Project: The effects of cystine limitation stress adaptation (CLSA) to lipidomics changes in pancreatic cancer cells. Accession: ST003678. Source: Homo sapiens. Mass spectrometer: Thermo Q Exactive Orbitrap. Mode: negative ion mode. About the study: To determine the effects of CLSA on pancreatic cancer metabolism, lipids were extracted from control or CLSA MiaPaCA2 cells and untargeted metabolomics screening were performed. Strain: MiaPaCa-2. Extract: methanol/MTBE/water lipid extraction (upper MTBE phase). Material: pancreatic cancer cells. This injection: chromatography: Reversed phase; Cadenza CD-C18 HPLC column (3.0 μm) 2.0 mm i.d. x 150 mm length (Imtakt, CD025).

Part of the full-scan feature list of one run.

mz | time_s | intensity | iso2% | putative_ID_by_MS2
609.560 | 1336 | 2.3e7 | 9 |
803.633 | 1336 | 3.5e6 | - | SM 38:1;O2, C43H87N2O6P [M+HCOO]-
829.648 | 1336 | 2.2e6 | - |
796.591 | 1336 | 1.0e6 | - |
714.548 | 1336 | 9.5e5 | - |
744.558 | 1339 | 1.8e8 | 11 |
812.547 | 1339 | 3.3e6 | 16 |
868.650 | 1339 | 1.3e6 | - |
509.457 | 1339 | 6.2e5 | - |
780.596 | 1342 | 7.5e6 | 13 |
754.581 | 1342 | 5.2e6 | 13 |
802.580 | 1342 | 8.7e5 | - |
842.598 | 1345 | 2.4e6 | 17 |
612.560 | 1345 | 2.2e6 | - |
891.603 | 1345 | 1.1e6 | 11 |
872.645 | 1345 | 1.1e6 | 23 |
1164.766 | 1345 | 6.3e5 | - |
718.543 | 1348 | 7.9e6 | 10 | PE 34:0, C39H78NO8P [M-H]-
778.580 | 1348 | 5.4e6 | - | C45H81NO7P-
820.612 | 1348 | 6.6e5 | 95 |
852.664 | 1351 | 1.3e6 | 14 |
894.665 | 1351 | 6.5e5 | - |
716.563 | 1354 | 2.4e6 | 9 |
145.052 | 1354 | 2.2e6 | - |
846.629 | 1354 | 1.8e6 | 39 |
800.631 | 1354 | 1.7e6 | - |
173.046 | 1354 | 1.6e6 | - |
665.538 | 1354 | 1.4e6 | - |
1034.741 | 1354 | 7.7e5 | - |
910.660 | 1354 | 7.2e5 | - |
158.976 | 1354 | 6.4e5 | - |
769.357 | 1357 | 8.6e6 | - |
639.523 | 1357 | 3.1e6 | - |
752.367 | 1357 | 2.1e6 | - |
1002.716 | 1357 | 2.0e6 | - |
804.597 | 1357 | 9.9e5 | - |
215.093 | 1357 | 6.3e5 | - |
816.617 | 1361 | 2.1e6 | - |
726.629 | 1361 | 6.1e5 | - |
780.596 | 1364 | 1.4e7 | 13 |
843.666 | 1364 | 7.6e6 | - |
816.580 | 1364 | 1.7e6 | 14 |
624.560 | 1364 | 1.3e6 | - |
848.585 | 1364 | 8.7e5 | - |
784.591 | 1371 | 1.5e6 | 17 | PE 39:2, C44H84NO8P [M-H]-
868.650 | 1371 | 1.1e6 | - |
790.602 | 1374 | 1.0e6 | - |
806.612 | 1374 | 9.9e5 | - |
754.581 | 1374 | 9.4e5 | - | C43H82NO7P [M-H]-
778.581 | 1377 | 2.3e6 | - | C45H82NO7P [M-H]-
822.606 | 1377 | 1.2e6 | - | PE 42:4, C47H86NO8P [M-H]-
872.690 | 1377 | 9.6e5 | - |
872.623 | 1377 | 6.4e5 | - |
818.632 | 1381 | 9.5e6 | 13 |
796.590 | 1381 | 1.1e6 | - |
844.648 | 1381 | 1.0e6 | 15 |
886.621 | 1381 | 7.1e5 | 12 |
840.664 | 1384 | 1.8e6 | 17 |
756.597 | 1384 | 1.6e6 | - |
1219.810 | 1384 | 9.4e5 | 32 |
792.617 | 1387 | 1.7e7 | 14 |
728.564 | 1387 | 4.9e6 | - |
758.575 | 1387 | 1.3e6 | 16 |
860.606 | 1387 | 1.1e6 | - |
817.649 | 1387 | 1.0e6 | - |
1178.782 | 1394 | 1.4e7 | 28 |
664.591 | 1394 | 4.6e6 | 10 |
1246.769 | 1394 | 1.0e6 | 27 |
681.583 | 1394 | 8.9e5 | - |
690.608 | 1396 | 9.9e6 | 13 |
886.660 | 1396 | 2.0e6 | 18 |
707.598 | 1396 | 1.1e6 | - |
780.597 | 1396 | 1.1e6 | 26 |
870.665 | 1399 | 5.9e5 | - |
730.579 | 1403 | 1.1e7 | 10 | C41H82NO7P [M-H]-
702.548 | 1403 | 1.3e6 | - |
798.568 | 1403 | 7.3e5 | - |
860.645 | 1406 | 2.1e6 | 17 |
756.597 | 1406 | 1.2e6 | 42 |
1016.731 | 1409 | 2.3e7 | 22 |
1084.720 | 1409 | 1.7e6 | - |
848.624 | 1409 | 1.3e6 | - |
857.682 | 1418 | 8.5e7 | 16 | C48H94N2O8P-
638.575 | 1418 | 8.3e6 | 13 |
664.591 | 1418 | 3.1e6 | - |
925.668 | 1418 | 2.6e6 | 25 |
797.651 | 1418 | 1.0e6 | - |
798.607 | 1419 | 5.1e6 | 16 | C45H86NO8P [M-H]-
704.564 | 1419 | 3.0e6 | 17 |
1152.767 | 1419 | 1.9e6 | 30 |
883.697 | 1425 | 1.6e6 | 18 |
822.606 | 1428 | 9.7e5 | - | PE 42:4, C47H86NO8P [M-H]-
824.622 | 1428 | 9.2e5 | 16 |
782.612 | 1428 | 8.0e5 | - |
790.438 | 1432 | 2.8e6 | - |
834.627 | 1432 | 1.0e6 | - |
666.606 | 1432 | 6.6e5 | - |
807.429 | 1432 | 6.2e5 | - |
854.679 | 1435 | 3.5e7 | 16 |
990.716 | 1435 | 6.0e6 | 18 |
